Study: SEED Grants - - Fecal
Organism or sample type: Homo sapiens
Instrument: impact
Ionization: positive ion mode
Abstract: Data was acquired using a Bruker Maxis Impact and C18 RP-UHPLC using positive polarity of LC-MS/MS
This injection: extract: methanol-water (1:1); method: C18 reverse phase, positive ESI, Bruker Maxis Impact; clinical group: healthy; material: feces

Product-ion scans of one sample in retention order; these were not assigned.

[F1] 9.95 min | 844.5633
117.088 (6) 175.130 (5) 233.171 (5) 389.246 (6) 447.282 (13) 505.321 (6) 563.367 (10) 621.400 (11) 679.444 (7) 795.530 (6) 815.543 (23) 816.046 (15) 816.553 (5) 844.565 (999)

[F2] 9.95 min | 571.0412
158.961 (18) 163.029 (6) 175.127 (8) 226.947 (16) 227.947 (11) 261.099 (8) 300.285 (10) 322.860 (12) 323.860 (8) 337.094 (17) 389.244 (7) 390.847 (10) 409.257 (6) 437.248 (11) 447.279 (12) 505.325 (7) 551.362 (7) 569.303 (28) 569.393 (7) 571.041 (999)

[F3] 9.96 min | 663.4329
158.958 (27) 226.947 (100) 252.876 (37) 320.857 (27) 337.114 (28) 631.639 (26) 633.333 (29) 642.912 (26) 643.410 (32) 649.897 (25) 659.913 (29) 660.408 (51) 660.650 (43) 660.918 (65) 661.155 (48) 661.375 (84) 661.441 (46) 661.909 (28) 663.435 (999)

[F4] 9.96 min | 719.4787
90.975 (24) 226.946 (88) 243.933 (24) 330.880 (39) 348.888 (28) 398.862 (44) 420.845 (21) 453.241 (22) 466.850 (36) 490.805 (35) 693.443 (21) 694.761 (22) 695.441 (22) 697.463 (24) 700.931 (31) 701.188 (31) 701.445 (25) 701.695 (30) 709.649 (22) 715.957 (27) 716.117 (43) 716.215 (23) 716.450 (44) 716.786 (268) 717.043 (24) 717.119 (379) 717.450 (172) 717.698 (22) 717.790 (143) 719.478 (999)

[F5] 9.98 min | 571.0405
158.959 (10) 226.945 (14) 227.949 (6) 322.859 (9) 337.090 (8) 365.129 (7) 380.236 (7) 389.242 (9) 390.849 (7) 447.285 (13) 505.312 (7) 563.365 (11) 567.791 (6) 569.304 (9) 571.041 (999)

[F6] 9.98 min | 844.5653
117.089 (6) 157.119 (5) 175.130 (5) 186.120 (7) 389.243 (6) 447.284 (11) 505.324 (9) 563.364 (9) 621.405 (6) 679.443 (9) 737.486 (5) 795.527 (5) 844.564 (999)

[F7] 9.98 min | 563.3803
90.974 (320) 117.088 (104) 158.961 (590) 163.027 (66) 186.119 (56) 226.947 (999) 233.172 (60) 313.191 (95) 331.207 (74) 351.220 (97) 371.733 (52) 372.233 (50) 380.241 (108) 380.738 (84) 389.244 (186) 409.259 (117) 409.760 (62) 438.283 (142) 438.785 (79) 447.280 (244) 448.281 (69) 451.235 (88) 453.245 (54) 467.301 (95) 467.799 (65) 496.324 (63) 496.829 (85) 505.330 (84) 561.379 (240)

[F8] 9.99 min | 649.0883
164.916 (55) 226.945 (104) 240.915 (32) 337.097 (999) 338.100 (175) 646.143 (41) 647.440 (61) 649.090 (677)

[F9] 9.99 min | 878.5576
843.555 (55) 844.054 (47) 844.564 (999) 845.066 (953) 845.568 (579) 846.070 (237) 846.569 (60)

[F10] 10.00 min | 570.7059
158.961 (8) 226.945 (9) 322.862 (5) 331.199 (5) 389.242 (7) 447.281 (9) 563.361 (7) 570.706 (999)

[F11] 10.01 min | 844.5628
117.088 (7) 389.243 (6) 447.283 (10) 505.322 (8) 563.362 (8) 621.403 (8) 679.444 (7) 737.482 (6) 844.563 (999)

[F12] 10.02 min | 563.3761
90.976 (136) 117.090 (138) 157.120 (59) 158.960 (606) 175.130 (76) 186.119 (59) 226.946 (999) 255.153 (75) 313.190 (92) 322.198 (66) 331.200 (81) 342.209 (59) 351.216 (156) 371.233 (81) 380.241 (166) 380.738 (124) 387.231 (93) 389.241 (247) 400.256 (60) 409.255 (151) 409.759 (121) 429.266 (69) 438.278 (261) 447.277 (173) 448.264 (57) 467.299 (132) 467.796 (83) 496.320 (76) 496.823 (68) 503.302 (63) 505.321 (143) 506.327 (100) 525.337 (56) 553.348 (64) 560.692 (75) 561.378 (164)

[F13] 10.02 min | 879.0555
843.548 (40) 844.060 (43) 844.563 (999) 845.065 (826) 845.566 (412) 846.068 (180) 846.569 (49)

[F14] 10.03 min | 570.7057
158.960 (7) 226.947 (5) 447.280 (7) 563.363 (7) 570.705 (999)

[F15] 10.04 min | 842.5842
99.078 (219) 115.073 (200) 117.089 (554) 157.101 (346) 157.117 (284) 175.128 (668) 186.121 (506) 215.140 (205) 226.946 (419) 233.171 (316) 313.193 (215) 331.201 (284) 389.241 (680) 390.245 (168) 447.281 (911) 448.284 (237) 505.322 (810) 506.325 (239) 563.364 (999) 564.368 (289) 619.388 (164) 621.403 (941) 622.407 (289) 679.442 (851) 680.445 (348) 737.484 (762) 738.488 (231) 795.526 (570) 838.856 (246) 839.197 (181)

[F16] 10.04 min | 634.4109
90.976 (178) 158.961 (349) 226.947 (999) 362.916 (59) 365.129 (33) 631.396 (60) 631.649 (84) 631.899 (47) 632.144 (45) 632.409 (44) 632.886 (32) 634.412 (938)

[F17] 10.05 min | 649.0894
164.916 (60) 226.945 (61) 337.096 (999) 338.100 (162) 645.897 (35) 646.137 (34) 649.089 (450)

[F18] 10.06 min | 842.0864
99.079 (247) 117.089 (412) 157.101 (414) 157.119 (318) 175.129 (491) 186.121 (725) 215.142 (300) 226.946 (466) 233.170 (307) 331.200 (196) 362.915 (227) 389.243 (679) 447.285 (824) 448.284 (187) 503.307 (195) 505.324 (875) 506.323 (197) 563.363 (999) 564.367 (322) 621.405 (879) 622.410 (261) 677.427 (206) 679.446 (801) 680.451 (322) 737.485 (755) 738.492 (350) 795.524 (547) 796.523 (259) 838.180 (216) 838.530 (252) 838.852 (328) 839.542 (254)

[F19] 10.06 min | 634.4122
90.976 (81) 158.961 (328) 159.969 (29) 164.918 (34) 226.946 (911) 227.951 (45) 362.924 (50) 409.254 (32) 620.393 (56) 631.396 (49) 631.657 (102) 631.897 (39) 634.410 (999)

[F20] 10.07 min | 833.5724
99.080 (41) 115.074 (42) 117.089 (97) 157.102 (48) 157.118 (48) 175.129 (56) 186.120 (61) 226.948 (67) 233.169 (36) 331.199 (44) 389.242 (113) 447.285 (108) 448.285 (39) 505.323 (122) 563.362 (91) 621.403 (120) 679.446 (85) 680.450 (45) 737.485 (73) 738.488 (42) 795.520 (64) 796.530 (33) 829.539 (354) 830.043 (999) 830.543 (731) 831.044 (251) 831.179 (43) 831.550 (73)

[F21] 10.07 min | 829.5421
99.080 (24) 115.073 (21) 117.089 (34) 157.102 (17) 157.119 (30) 175.128 (45) 186.120 (25) 200.115 (13) 216.918 (23) 226.946 (48) 233.170 (16) 255.153 (12) 313.197 (15) 352.888 (15) 371.228 (14) 387.226 (12) 389.242 (52) 429.270 (12) 447.280 (55) 505.321 (45) 506.324 (13) 563.369 (44) 564.368 (22) 621.407 (53) 622.407 (12) 679.442 (47) 680.447 (18) 737.482 (24) 795.528 (23) 796.524 (22) 804.851 (15) 805.188 (21) 805.512 (20) 805.854 (12) 807.042 (16) 829.540 (999)

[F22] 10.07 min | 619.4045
158.962 (30) 164.914 (43) 226.946 (75) 331.944 (54) 351.950 (35) 391.968 (27) 393.966 (95) 395.960 (30) 413.965 (38) 415.965 (79) 416.957 (28) 455.974 (81) 457.978 (25) 475.981 (159) 477.977 (181) 539.994 (482) 540.979 (25) 558.004 (135) 570.708 (95) 571.035 (95) 571.377 (37) 616.380 (23) 616.902 (35) 617.356 (44) 617.412 (41) 617.863 (38) 619.409 (999)

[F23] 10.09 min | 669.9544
90.976 (31) 129.984 (24) 135.001 (24) 158.961 (77) 163.032 (19) 216.916 (20) 226.946 (127) 265.955 (60) 352.829 (37) 467.301 (21) 648.756 (29) 649.081 (38) 649.421 (32) 649.764 (35) 665.950 (20) 666.442 (169) 666.689 (37) 667.202 (25) 667.433 (50) 667.656 (41) 667.755 (47) 667.919 (121) 668.101 (114) 668.173 (145) 668.431 (290) 669.953 (999)

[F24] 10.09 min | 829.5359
81.029 (11) 87.045 (16) 99.077 (12) 115.072 (15) 117.089 (36) 157.099 (17) 157.116 (14) 175.129 (55) 186.119 (24) 216.920 (14) 226.945 (44) 233.168 (14) 313.193 (17) 331.200 (15) 352.889 (20) 371.235 (15) 387.221 (10) 389.245 (53) 420.876 (18) 447.285 (60) 503.308 (12) 505.324 (55) 506.329 (14) 563.364 (31) 564.369 (31) 621.402 (37) 622.410 (15) 679.444 (43) 680.448 (18) 737.488 (36) 795.524 (33) 804.844 (14) 805.176 (22) 805.515 (25) 829.540 (999)

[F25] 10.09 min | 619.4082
164.917 (69) 216.918 (56) 218.915 (27) 226.943 (57) 274.926 (38) 289.937 (34) 331.948 (41) 351.954 (31) 373.953 (25) 393.965 (128) 413.967 (54) 415.961 (70) 455.976 (92) 457.971 (32) 475.978 (86) 477.977 (171) 539.890 (34) 539.991 (558) 540.996 (73) 557.999 (154) 570.704 (35) 571.041 (97) 571.368 (29) 573.234 (26) 616.402 (31) 617.352 (65) 617.406 (36) 617.869 (41) 619.408 (999)

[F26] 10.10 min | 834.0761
99.080 (40) 117.089 (105) 175.128 (76) 226.947 (149) 233.171 (45) 313.191 (30) 331.201 (34) 362.915 (42) 389.243 (107) 430.904 (33) 447.281 (121) 505.325 (103) 561.344 (37) 563.360 (95) 621.403 (118) 679.443 (98) 680.453 (32) 737.486 (66) 738.489 (40) 795.524 (71) 807.036 (39) 830.039 (545) 830.544 (999) 830.848 (74) 831.044 (401) 831.167 (111) 831.543 (161) 832.046 (37) 832.165 (37)

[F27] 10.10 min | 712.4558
164.920 (49) 226.947 (97) 243.938 (39) 330.877 (29) 339.252 (33) 414.294 (78) 415.288 (35) 453.253 (30) 454.281 (44) 466.855 (37) 619.735 (27) 643.416 (41) 677.341 (30) 677.848 (29) 679.417 (40) 694.950 (38) 708.706 (35) 708.943 (44) 709.096 (33) 709.205 (30) 709.435 (51) 709.477 (68) 709.671 (39) 709.919 (30) 710.520 (56) 712.461 (999)

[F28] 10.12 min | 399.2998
129.987 (45) 399.299 (999)

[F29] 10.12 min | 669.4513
90.976 (15) 129.986 (15) 158.960 (38) 216.923 (8) 226.945 (49) 265.955 (18) 447.285 (8) 487.310 (8) 656.916 (10) 665.942 (49) 666.192 (60) 666.438 (71) 666.698 (56) 666.944 (11) 667.190 (11) 667.347 (8) 667.415 (16) 667.756 (23) 667.919 (63) 669.450 (999)

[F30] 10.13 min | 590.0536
142.935 (27) 158.961 (23) 216.916 (27) 226.946 (14) 252.872 (21) 320.854 (25) 322.859 (16) 337.096 (18) 343.159 (40) 447.278 (18) 451.228 (36) 453.243 (49) 454.251 (18) 521.224 (13) 570.701 (85) 571.039 (79) 571.378 (39) 587.370 (15) 587.536 (39) 587.618 (25) 587.869 (18) 588.382 (23) 588.533 (22) 590.053 (999)

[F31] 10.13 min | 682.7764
90.972 (28) 117.090 (30) 158.962 (47) 216.921 (42) 226.945 (60) 337.096 (262) 338.097 (168) 365.127 (719) 366.131 (192) 367.133 (38) 663.427 (31) 666.193 (27) 666.692 (36) 667.925 (33) 668.176 (58) 668.418 (45) 679.176 (40) 679.440 (117) 679.599 (34) 679.678 (44) 679.741 (31) 680.118 (28) 680.444 (180) 680.608 (35) 680.703 (229) 680.951 (202) 681.207 (117) 682.772 (999)

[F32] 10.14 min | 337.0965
335.174 (126) 337.098 (999)

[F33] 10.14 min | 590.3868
158.961 (10) 226.947 (8) 252.870 (10) 320.858 (12) 337.098 (8) 343.158 (20) 389.244 (10) 408.254 (7) 438.277 (14) 447.284 (16) 451.234 (14) 452.230 (6) 453.246 (25) 505.322 (11) 570.707 (32) 571.044 (18) 571.373 (17) 587.380 (9) 587.537 (24) 587.632 (9) 588.388 (10) 588.537 (13) 588.721 (7) 590.386 (999)

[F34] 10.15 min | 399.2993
129.984 (82) 261.097 (24) 309.267 (29) 397.279 (40) 399.299 (999)

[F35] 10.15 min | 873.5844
117.090 (11) 157.102 (6) 186.122 (7) 226.945 (13) 233.171 (8) 389.243 (7) 447.285 (11) 448.292 (6) 505.327 (8) 563.361 (10) 621.402 (11) 679.448 (9) 737.479 (7) 795.517 (5) 844.563 (75) 845.064 (63) 845.570 (19) 853.561 (9) 853.889 (6) 873.583 (999)

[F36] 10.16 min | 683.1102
90.974 (24) 158.962 (60) 216.918 (43) 218.916 (26) 226.945 (70) 337.097 (89) 338.101 (96) 365.129 (260) 366.130 (127) 655.444 (24) 666.224 (20) 667.911 (24) 668.173 (32) 668.410 (22) 679.456 (73) 679.672 (52) 680.447 (150) 680.697 (144) 680.947 (98) 681.210 (73) 681.433 (30) 681.487 (62) 683.111 (999)

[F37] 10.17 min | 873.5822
117.091 (7) 157.117 (7) 226.946 (10) 273.180 (5) 389.240 (7) 447.282 (11) 505.324 (8) 563.364 (14) 621.403 (11) 679.444 (11) 737.482 (8) 738.487 (5) 795.521 (7) 844.566 (28) 845.062 (14) 845.558 (8) 853.561 (7) 873.583 (999)

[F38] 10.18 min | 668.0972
90.975 (27) 135.001 (39) 157.099 (47) 158.959 (46) 173.150 (29) 226.947 (189) 243.935 (26) 447.278 (33) 563.372 (28) 635.160 (30) 664.458 (66) 664.671 (27) 665.409 (41) 665.464 (45) 665.880 (27) 665.941 (197) 666.191 (368) 666.276 (24) 666.440 (163) 668.100 (999)

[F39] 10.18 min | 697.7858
158.961 (175) 163.031 (59) 226.946 (580) 362.917 (46) 409.758 (46) 563.359 (55) 669.451 (45) 683.183 (44) 694.174 (45) 694.956 (135) 695.216 (141) 695.465 (117) 695.727 (68) 697.784 (999)

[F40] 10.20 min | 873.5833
117.089 (5) 175.129 (5) 389.240 (6) 447.280 (8) 505.323 (8) 563.358 (7) 621.400 (10) 679.442 (8) 737.482 (8) 795.525 (5) 853.560 (6) 873.582 (999)
